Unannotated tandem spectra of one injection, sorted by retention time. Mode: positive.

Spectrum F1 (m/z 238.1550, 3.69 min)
149.0227 1000
59.0537 112
221.1451 104
84.0790 101
121.0317 96
123.0866 90
87.0422 76
121.0659 51
196.1452 49

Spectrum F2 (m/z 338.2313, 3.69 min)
59.0631 1000
312.3259 799
60.0832 324
149.0234 292
256.2671 194
238.1497 186
312.3523 166
60.0643 145
295.1947 64
321.2962 61
279.1518 57
211.1123 45
313.1211 44

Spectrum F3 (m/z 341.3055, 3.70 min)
312.3264 1000
238.1707 256
256.2643 252
149.0235 216
338.2583 210
338.2284 156
338.3503 127
221.1381 120
338.3326 100
59.0640 85
155.0758 83
312.2027 78
312.2644 78
175.1260 78
295.1915 76
321.1819 66
183.1076 60
238.1541 51
275.1842 49

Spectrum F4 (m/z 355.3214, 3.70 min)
312.3264 1000
341.0906 575
341.3024 528
338.2162 303
338.3474 278
149.0202 241
238.1517 230
338.3354 133
256.2589 133
338.2316 117
59.0623 106
165.0647 82
355.3217 80
152.0649 79
341.2623 79
254.2498 68
225.1118 64
212.9373 62
338.3267 59
324.3098 57
312.2289 56
279.1636 53
247.0508 50
228.0874 48
219.0512 47
123.1120 47
214.9553 47
199.0797 45

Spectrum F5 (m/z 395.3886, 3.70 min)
312.3224 1000
395.3942 756
338.2219 726
341.2975 691
355.2271 654
338.2764 494
256.2664 448
338.3516 412
312.3398 404
355.2845 380
338.3302 370
341.0841 289
341.1088 289
229.0433 271
149.0298 246
59.0630 246
338.2038 226
196.1245 219
194.0781 218
355.1063 211
355.1621 211
312.1877 198
355.3452 190
355.3088 169
312.3655 158
303.2967 156
295.2037 154
150.0292 137

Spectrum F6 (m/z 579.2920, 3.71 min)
301.1411 1000
478.3922 826
579.2938 206
312.3317 149
505.3467 101
523.1933 60
395.3207 56
338.2237 53
505.3855 45

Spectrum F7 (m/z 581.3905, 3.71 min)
301.1425 1000
478.3936 444
579.2883 112
581.3936 80
312.3262 52
505.3514 51
505.3328 50
395.3865 48
579.2618 47
579.3877 44

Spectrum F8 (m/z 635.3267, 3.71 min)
635.3275 1000
301.1415 977
478.3921 514
579.2739 434
523.1994 182
505.3301 134
219.1757 133
579.3734 78
579.3394 64
581.4539 63
303.1504 60
579.4551 56
581.4163 52
581.3885 51
302.1487 49
361.0944 48
467.1526 46
395.3937 42
581.2784 42

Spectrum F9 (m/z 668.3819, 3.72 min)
635.3227 1000
651.3549 504
301.1417 431
579.2682 265
523.2012 231
478.3901 184
668.3859 139
635.4164 88
467.1406 84
219.1747 81
579.3015 63
279.1136 54
505.3374 52
635.4606 52
312.3293 47
353.1849 45
579.5464 44
581.3889 42

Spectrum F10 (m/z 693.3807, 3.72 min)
635.3304 1000
651.3600 948
693.3824 729
301.1413 379
478.3894 214
579.2745 212
59.0635 146
523.2059 146
467.1501 111
414.2786 97
353.1855 93
415.2765 88
635.4615 86
668.3755 83
579.2419 80
302.1477 75
668.4003 69
219.1774 59
581.4431 57
668.4583 53
595.3020 52
478.4204 50
633.3305 43
303.1504 42
165.0291 42

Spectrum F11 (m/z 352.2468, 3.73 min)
74.0980 1000
352.2469 209
115.0759 100
59.0638 97
335.1984 86
87.0490 65
335.2886 62
279.1025 60
175.1323 42
59.0512 41

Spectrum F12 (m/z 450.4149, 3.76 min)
59.0630 1000
360.2939 509
347.3190 187
163.0765 115
60.0653 112
450.4094 101
433.3927 72
60.0835 65
151.0978 57
343.2673 49
343.1546 42

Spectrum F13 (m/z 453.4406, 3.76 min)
450.3435 1000
360.2927 228
347.3178 205
450.4153 122
453.4354 98
433.3880 94
59.0631 91

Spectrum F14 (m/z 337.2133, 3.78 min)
59.0627 1000
337.2143 170
320.3012 61

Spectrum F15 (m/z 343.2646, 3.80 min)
337.2134 1000
337.3303 701
302.1432 561
343.2646 397
320.2996 321
163.0744 220
279.0891 106
337.1094 102
301.1450 98
337.2668 95
302.2916 95
256.1659 66
326.3147 61
254.1478 56
145.1038 48
295.2080 45
337.1531 44
131.0856 43

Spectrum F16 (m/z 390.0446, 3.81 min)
302.1431 1000
343.2598 635
337.2142 544
343.1683 492
337.3333 364
163.0745 224
320.2978 174
301.1419 166
373.3264 164
149.0239 117
326.3094 107
343.3267 105
297.2777 93
355.2878 93
279.0895 82
343.0897 77
343.1339 73
343.3080 59
173.1303 58
343.2088 55
320.3080 53
343.3722 52
337.2948 52
229.1584 48
343.3503 48
302.3020 47
355.2521 46
343.1069 46

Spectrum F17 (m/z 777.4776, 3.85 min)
413.2649 1000
777.4826 866
219.1738 814
648.3325 562
524.2761 271
492.4046 211
179.1066 189
475.3021 108
217.1596 93
592.2650 91
630.3192 84
163.1126 79
704.3902 73
363.1764 72
468.2111 71
742.4398 66
419.2419 40

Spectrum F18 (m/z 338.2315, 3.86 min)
59.0622 1000
311.2966 618
239.2340 271
60.0821 236
60.0659 190
338.2287 149
240.1339 136
311.2463 120
149.0274 91
321.3160 89
311.1790 87
237.2185 67
101.0597 65
57.0738 56
198.9910 52
149.1309 49
69.0724 45
95.0883 42

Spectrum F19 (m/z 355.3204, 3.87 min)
338.3469 1000
351.2888 583
311.3024 512
353.2849 396
321.3175 292
353.3319 186
351.3348 183
239.2345 151
353.2558 138
353.3541 133
355.3223 115
311.2285 115
338.2126 112
142.1248 87
336.3289 82
353.3142 76
351.2158 76
59.0626 74
256.2604 72
135.1196 66
353.1281 61
351.1047 61
351.1946 61
149.1275 60
191.1772 56
97.0993 56
268.1476 53
83.0829 52

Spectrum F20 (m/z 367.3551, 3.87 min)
88.1137 1000
351.2951 361
338.3434 354
89.1158 328
311.3008 147
353.3443 81
353.2714 79
321.3179 75
367.3522 73
338.2414 71
355.2285 66
256.2658 65
353.2422 64
353.1986 59
303.3013 55
239.2334 54
355.3470 53
355.1042 51
355.3018 50
353.1653 49
337.3599 48
293.1651 45
149.0180 41

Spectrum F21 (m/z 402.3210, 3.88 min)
402.3249 1000
338.3426 344
367.2599 259
385.2927 202
351.2892 184
311.2971 159
353.2661 99
355.2909 97
322.3154 82
355.3138 80
338.2154 73
353.3348 62
303.3077 57
385.3209 55
367.1876 54
311.2370 52
367.3680 44
367.3016 44
355.2100 44
239.2339 38
355.0940 37
350.3051 37
367.3387 32
355.2273 30
165.0746 25
355.1707 25
303.2936 23
59.0636 23

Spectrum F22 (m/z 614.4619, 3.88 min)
402.3242 1000
614.4674 728
559.3594 615
177.0904 337
385.2968 291
338.3437 227
351.2876 109
353.3422 91
367.3693 89
311.2931 78
559.3937 77
353.2994 69
559.4426 68
467.3860 65
367.2872 64
367.2601 62
322.3091 57
301.1451 55
355.3358 46
402.4037 41

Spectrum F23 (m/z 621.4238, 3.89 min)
621.4312 1000
614.4625 870
402.3219 448
559.3656 365
177.0904 259
59.0632 179
338.3421 94
559.4372 78
385.2980 68
467.3675 62
559.4052 39
351.2978 39
327.1813 37
367.2561 36
439.3342 35
336.1296 35

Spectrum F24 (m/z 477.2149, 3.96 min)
312.3263 1000
366.2624 521
435.1702 193
229.0025 179
477.2133 161
279.0985 84
183.0411 84
366.2249 50
165.0306 48
366.1449 41

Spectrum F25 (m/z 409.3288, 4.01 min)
409.3293 1000
149.0233 976
392.2870 517
150.0268 444
167.0344 142
369.3358 136
280.1615 78
369.3833 76
168.0371 74
369.2074 70
369.3042 43
324.3261 42
369.2803 42
279.1571 40

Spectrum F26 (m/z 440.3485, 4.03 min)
350.3415 1000
303.2907 420
396.2498 196
396.3998 123
396.2746 120
333.3115 102
396.2944 93
303.3083 86
107.0731 77
423.2621 64
423.3289 64
170.0865 57
333.2788 45

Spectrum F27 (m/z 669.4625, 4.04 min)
350.3437 1000
219.1738 984
303.2932 895
669.4708 448
440.3430 411
440.2722 299
405.3784 245
423.3153 223
596.3569 220
440.2985 180
198.9941 178
59.0629 176
440.3730 170
596.3879 121
423.3913 93
396.2502 87
396.2742 81
405.2910 73
396.3624 72
440.3213 66
423.2432 56
396.3287 54
336.3094 50
333.2808 49
173.1211 47
171.0912 47
154.1137 45
350.3154 42

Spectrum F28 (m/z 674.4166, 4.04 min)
219.1733 1000
669.4917 623
350.3385 474
674.4089 461
303.2862 331
669.4565 279
440.3176 183
405.3645 146
596.3873 122
596.3668 114
350.3616 97
396.2603 92
669.4142 78
669.5673 78
423.3835 77
396.3759 75
440.3544 73
440.3744 68
203.1406 64
279.0875 58
350.2154 56
440.2418 52
423.3252 51

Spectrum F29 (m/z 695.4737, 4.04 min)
219.1731 1000
674.4146 601
669.4782 399
580.5404 338
695.4712 330
350.3427 259
303.2890 136
423.3666 133
440.3455 113
678.4498 84
669.5035 81
440.2726 70
396.3885 68
396.3422 66
405.3702 62
59.0634 60
674.4951 58
242.1122 53
396.2588 51
198.9876 51
678.4763 49
163.1145 48
440.3252 47
460.2862 44
669.5248 43
396.3214 41

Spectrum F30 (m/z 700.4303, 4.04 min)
219.1734 1000
580.5328 449
700.4380 385
350.3451 241
669.4890 210
695.4809 194
669.4559 181
674.4861 154
303.2903 150
695.4225 150
674.4170 137
695.3571 129
695.5499 125
440.3242 119
678.4345 118
440.2828 113
674.4443 105
695.5129 94
396.2668 88
242.1220 71
695.3820 69
674.3961 61
695.3190 56
669.4020 51

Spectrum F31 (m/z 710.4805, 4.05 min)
700.4370 1000
219.1761 903
710.4855 680
580.5388 581
674.4164 368
695.4788 333
669.4769 281
350.3433 222
700.5654 212
695.5248 204
303.2887 168
59.0627 145
695.3807 135
695.3444 125
700.5115 98
482.2653 92
678.4749 82
678.4536 79
674.5084 76
440.3003 70
678.4284 69
399.2419 64
659.3055 62
440.2736 61
440.3603 61
669.5255 60
695.4257 57
674.3773 53

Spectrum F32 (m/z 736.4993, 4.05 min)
710.4808 1000
700.4338 742
736.5036 533
580.5424 481
219.1734 390
695.4692 376
695.3546 327
669.4879 206
710.3846 180
669.4562 173
700.4659 173
710.5254 171
710.5962 170
674.4005 162
350.3416 152
700.5512 148
678.4630 140
695.5131 124
59.0624 105
665.4960 99
674.4301 85
303.2906 73
659.3032 70
495.4072 68
396.3225 65
700.5147 64
695.3999 64
710.4099 61

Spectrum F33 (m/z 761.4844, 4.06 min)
761.4849 1000
219.1738 790
744.4570 102
179.1060 44
688.3947 35

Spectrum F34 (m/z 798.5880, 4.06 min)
761.4854 1000
219.1737 654
391.2845 626
149.0232 132
744.4555 103
798.5829 57
279.1592 51
167.0327 49

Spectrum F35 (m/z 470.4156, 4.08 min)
326.3426 1000
464.3724 248
309.2227 108
256.2631 82
470.4092 55
421.3661 47

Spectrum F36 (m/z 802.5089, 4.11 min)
802.5148 1000
782.4135 349
800.4989 132
59.0628 68
800.6183 15

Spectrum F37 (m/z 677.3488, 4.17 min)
619.2969 1000
371.3159 627
677.3484 454
59.0623 113
259.1907 111
636.3261 100
589.2841 92
241.1798 56

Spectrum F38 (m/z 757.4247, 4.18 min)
745.4898 1000
219.1744 854
728.4692 173
163.1123 42

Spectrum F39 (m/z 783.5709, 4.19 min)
745.4869 1000
219.1743 253
393.2994 234
757.4355 175
413.2689 135
728.4628 133
783.5782 120

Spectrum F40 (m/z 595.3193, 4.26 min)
430.3894 1000
452.3726 425
578.3954 180
595.3199 130
119.0859 114
350.3425 108
297.2795 95
369.2654 84
174.1483 67
120.0887 49
159.0806 49
317.1156 43

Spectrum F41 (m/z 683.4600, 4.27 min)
430.3882 1000
683.4574 525
452.3699 411
578.3881 368
595.3196 365
595.4213 338
666.3524 137
642.2809 129
317.1120 99
297.2789 95
350.3418 94
595.4911 89
119.0857 59
59.0623 56
666.3821 50
159.0790 50
133.0651 49
369.2592 47
369.2736 46
595.5329 46
174.1510 45
532.2734 44

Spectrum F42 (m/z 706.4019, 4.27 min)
683.4575 1000
430.3882 575
452.3748 267
578.3929 215
642.2779 147
595.3252 145
88.1138 115
666.3428 110
595.4269 107
595.2990 84
683.5626 62
578.4210 61
595.4496 61
666.3660 59
595.3956 59
595.4810 48
532.2898 44
350.3432 44

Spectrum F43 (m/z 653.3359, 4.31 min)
653.3418 1000
647.5128 949
184.0732 519
628.4883 404
326.3446 174
611.4343 117
647.4310 91
447.1673 72
391.1129 48
369.1808 46
628.3901 42
371.1052 41
519.1406 40
299.0627 38

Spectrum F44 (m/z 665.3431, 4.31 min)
653.3388 1000
647.5127 431
665.3458 181
628.4731 160
447.1706 125
184.0740 116
326.3449 81
119.0871 75
611.4268 65
653.3971 65
133.0638 62
237.1632 61
647.3516 56
653.5064 44

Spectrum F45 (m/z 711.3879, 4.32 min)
653.3412 1000
711.3910 922
647.5120 496
665.4730 285
665.3459 235
237.1643 121
59.0628 109
184.0759 89
447.1628 86
665.3773 67
628.4977 59
628.4635 56
429.1942 54
647.4651 52
665.5980 52
665.5293 51
611.4321 49
326.3423 45
411.1802 43
413.2660 42
653.4395 41
665.4145 41

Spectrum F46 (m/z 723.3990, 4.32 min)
711.3911 1000
723.3986 652
653.3393 648
665.3473 261
647.5173 185
665.4846 127
59.0625 109
647.4937 96
665.5342 65
711.5525 62
447.1608 60
711.4948 57
326.3512 49
531.2840 47
647.5448 45
665.4332 43
628.4769 43
611.4399 43
411.1791 42
647.4496 41

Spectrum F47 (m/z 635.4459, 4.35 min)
635.4442 1000
577.3885 695
594.4581 649
594.4143 418
405.3250 161
443.3148 78
59.0620 75
594.3523 70
405.2940 68
457.2972 36
505.0714 32
594.2982 32
307.2220 32
594.5835 30
618.4285 30

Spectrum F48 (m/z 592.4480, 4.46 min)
592.4483 1000
444.3990 430
396.4002 299
444.3118 81
444.4312 72
396.2492 61
427.3857 60
311.2871 59
156.1364 54
174.1445 51
396.3209 46
203.1226 33
143.1084 28
409.3679 23
382.3108 23
534.3484 18

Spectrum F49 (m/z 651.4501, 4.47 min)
592.4539 1000
444.3997 202
396.3903 179
651.4592 166
198.0876 124
416.2589 96
219.1719 83
311.2963 49
427.3687 42

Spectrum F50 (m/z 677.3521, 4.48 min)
338.3413 1000
675.6717 543
321.3146 104
339.3448 70
303.3044 59

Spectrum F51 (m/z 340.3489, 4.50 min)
338.3428 1000
321.3160 145
340.3504 117
303.3045 87

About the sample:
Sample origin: Mus musculus
Material: retinal tissue
Genotype: wild type
Time: 1 year old
Data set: Metabolomics Workbench ST000682 - GNPS - Retinal tissue knockout to study efflux of cholesterol (AGCA1/G1 double KO - TY and LysM cre) - part II
